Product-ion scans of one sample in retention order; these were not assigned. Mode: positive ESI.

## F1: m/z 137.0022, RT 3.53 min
strong (>30%): 86.9932 95.0086 95.9975 104.0141 77.9853 116.0067
medium (5-30%): 86.0025 125.0115 87.9950 97.0033 91.0237 87.0497 86.0240 79.0045 117.9520 99.9730 119.9995 71.0036

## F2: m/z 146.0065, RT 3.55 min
strong (>30%): 95.0087 116.0074 86.0021 86.9939 104.0145 95.9954 77.9809 116.9762
medium (5-30%): 97.9938 72.9363 120.9551 109.9878 108.9656 125.0046 135.9263 118.9454 90.9442 90.9112

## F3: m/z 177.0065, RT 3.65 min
strong (>30%): 95.0090 104.0141 86.0022
medium (5-30%): 96.0073 116.0053 105.0121 86.9989 117.0032 97.0001 126.0080 76.9978 91.0525 108.9969 147.0106 77.9976 77.9846
weak (<5%): 98.9991 118.0001

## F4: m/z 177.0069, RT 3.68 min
strong (>30%): 95.0099 116.0066 104.0136
medium (5-30%): 96.0012 86.0036 86.9965 147.0070 125.0113 118.0008 126.0083 91.0551 117.0047 96.9984 146.0085 76.9976 98.0012 78.9935 105.0117

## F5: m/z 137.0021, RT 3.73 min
strong (>30%): 86.9924 95.9986 95.0095 86.0033 77.9865 104.0147
medium (5-30%): 100.9909 76.9996 115.9498 125.0123 102.9535 78.9900
weak (<5%): 97.0042

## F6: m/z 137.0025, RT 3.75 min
strong (>30%): 95.9983 95.0076 104.0129 86.9909 86.0019
medium (5-30%): 125.0106 116.0061 99.0067 107.9777 79.0194 77.9852 78.0019 109.9883 105.0036 90.9979 108.9978 87.9300 76.9954

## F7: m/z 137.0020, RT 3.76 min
strong (>30%): 95.0097 86.9937 95.9980 77.9879 104.0144
medium (5-30%): 86.0034 116.0061 87.9282 76.9986 80.0151 97.9940 87.9049 102.9514 97.0027 102.0007 109.0089 74.0125 134.9793

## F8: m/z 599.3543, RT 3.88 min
strong (>30%): 599.3611 581.3486
medium (5-30%): 582.3552 479.1810
weak (<5%): 437.1881 583.3521 419.1764 480.1847 539.1959

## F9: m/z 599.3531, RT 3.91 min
strong (>30%): 599.3591
medium (5-30%): 581.3467 479.1850 521.1732 437.1948 461.1795 438.1911 419.1797
weak (<5%): 582.3597 583.3483 581.2963 480.1816 383.1189 420.1782 444.1656 497.1923 578.5833 401.1712

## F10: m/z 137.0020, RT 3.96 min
strong (>30%): 86.9937 95.9978 86.0063 95.0085 104.0133
medium (5-30%): 97.0026 116.0048 102.9541 77.9857 78.9946 87.9311 93.1135 90.8758 76.9986 81.9932 109.9838 100.9805

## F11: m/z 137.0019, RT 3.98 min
strong (>30%): 95.0088 95.9983 86.9924 77.9865
medium (5-30%): 104.0179 86.0000 125.0095 72.9200 94.0597 76.9998 86.9698
weak (<5%): 97.0029 102.9433

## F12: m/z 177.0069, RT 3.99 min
strong (>30%): 95.0093 96.0005 86.0024 104.0138
medium (5-30%): 117.0056 116.0079 125.0131 105.0124 107.0013 77.0006 86.9989 147.0079 91.0546 87.9961 126.0113 108.9968 98.0029 97.0040

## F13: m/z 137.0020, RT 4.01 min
strong (>30%): 95.0084 86.9906 95.9991 86.0008
medium (5-30%): 116.0119 104.0173 77.9882 69.9942 77.0002 110.0632 125.0132 99.0053 119.9196 104.0009 120.9526

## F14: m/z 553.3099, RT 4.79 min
strong (>30%): 363.1736 251.0466 307.1100 419.2374
medium (5-30%): 475.3020 364.1763 420.2390 252.0510 225.0405 299.0652
weak (<5%): 356.0754 147.1172

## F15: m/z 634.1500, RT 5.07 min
strong (>30%): 634.1550
weak (<5%): 597.1017 137.0690 79.0202 161.1309 226.0671 227.0588 223.0612 465.3593 315.2072 214.0783 227.0385 359.0673 353.1096 231.0094 355.2755 411.1071 449.1073

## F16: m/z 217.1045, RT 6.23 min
strong (>30%): 217.1050
medium (5-30%): 80.9449 155.0645 98.8947 154.9865 155.0237 194.9242 116.9711 171.9485 135.9265

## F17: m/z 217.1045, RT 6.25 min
strong (>30%): 217.1049
medium (5-30%): 153.9444 91.0258 80.9475 112.9112 175.9088 130.9190

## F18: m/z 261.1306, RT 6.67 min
strong (>30%): 261.1331
medium (5-30%): 115.9600 170.9957 91.0542 189.0088 154.9447 204.0137 152.9752 128.0699
weak (<5%): 200.9579 92.9477 200.1131 158.9401 121.0619 228.9156 210.8811 182.9466 105.0711

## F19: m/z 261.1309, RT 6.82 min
strong (>30%): 261.1302
medium (5-30%): 194.0141 133.0649 233.9083 170.9931 161.0962 81.0715 146.0412 147.0777
weak (<5%): 116.0614 132.0551 196.0767 228.8965 256.8900 121.0662 251.9120 160.1887 114.9706

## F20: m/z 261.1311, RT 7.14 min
strong (>30%): 261.1320
medium (5-30%): 194.0121 228.8935 133.0605 91.0510 210.8820 189.0971
weak (<5%): 206.1162 123.0695 137.0594 238.8833 92.9450 124.9320 132.0971 147.0789 170.9999 172.9576 146.0968

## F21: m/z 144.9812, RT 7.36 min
strong (>30%): 121.9653
medium (5-30%): 131.9623 98.9500

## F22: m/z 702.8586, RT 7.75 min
strong (>30%): 226.9522 158.9639 90.9766 362.9260
medium (5-30%): 430.9156 294.9348
weak (<5%): 498.8986

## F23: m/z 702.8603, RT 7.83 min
strong (>30%): 226.9528 90.9758 158.9626
medium (5-30%): 362.9317 220.9323 232.1306 688.1755 430.9170 669.9902 108.9874 215.7846 672.7224 219.8996 479.8778 421.8677 458.2383
weak (<5%): 294.8620 395.7525

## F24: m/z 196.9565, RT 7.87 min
strong (>30%): 134.9567
medium (5-30%): 90.9489 152.9647 120.9404 168.9644 137.9417 74.9298 74.9503 129.9694 130.9123 154.9650 102.9422 76.9305 108.9231 79.0226 119.9609 151.9097 132.9625

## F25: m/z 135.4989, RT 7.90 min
strong (>30%): 95.0105 90.9467 95.9996 108.9562 86.9930 77.9868 104.0137 87.9046
medium (5-30%): 97.0014 72.9353 86.0026 88.9133 116.9094 126.9696 102.9478 130.9683 71.9169 105.9096

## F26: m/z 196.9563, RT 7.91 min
strong (>30%): 134.9555 152.9710 79.0181
medium (5-30%): 101.9493 157.0121 150.9527 94.9454 72.9392 139.9235 168.9590 105.9101 123.9801 104.9603 120.9397 143.0099 116.0086 155.9712 161.0574

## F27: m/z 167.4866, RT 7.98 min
strong (>30%): 134.9564 152.9675 134.9210 100.0010 108.0170 90.9476
medium (5-30%): 150.9521 101.9983 152.9312 79.0195 123.9910 116.9100 72.9362 95.0083 108.9586 111.0033 109.0051 120.9427

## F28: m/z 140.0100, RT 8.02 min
strong (>30%): 99.0026 124.9645 97.0076 117.0142 78.9933
medium (5-30%): 101.9949 115.0182 132.0040 80.9929 116.9735 127.9880 122.9866 104.9685 106.9902 78.9603 106.9531 78.9785 95.0063

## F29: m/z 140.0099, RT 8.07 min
strong (>30%): 97.0071 99.0028
medium (5-30%): 117.0115 78.9980 80.9912 124.9657 125.9753 90.9898 108.9993 115.0191 118.0183 119.0123 96.9657
weak (<5%): 120.9450 122.9734 106.9685 126.9782 110.0085

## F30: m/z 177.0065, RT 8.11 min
strong (>30%): 95.0088 104.0148 96.0057 116.0062
medium (5-30%): 86.0039 117.0043 125.0103 105.0109 126.0095 97.0039 86.9984 118.0001 147.0071 108.9958 146.0056 76.9964 174.9848 87.9979

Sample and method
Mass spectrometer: Maxis II HD Bruker q-TOF
Study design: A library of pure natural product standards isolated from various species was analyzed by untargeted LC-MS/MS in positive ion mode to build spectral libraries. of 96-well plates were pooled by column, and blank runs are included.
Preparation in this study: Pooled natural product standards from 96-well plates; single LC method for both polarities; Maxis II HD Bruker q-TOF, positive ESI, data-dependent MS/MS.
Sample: run type: standard
Dataset: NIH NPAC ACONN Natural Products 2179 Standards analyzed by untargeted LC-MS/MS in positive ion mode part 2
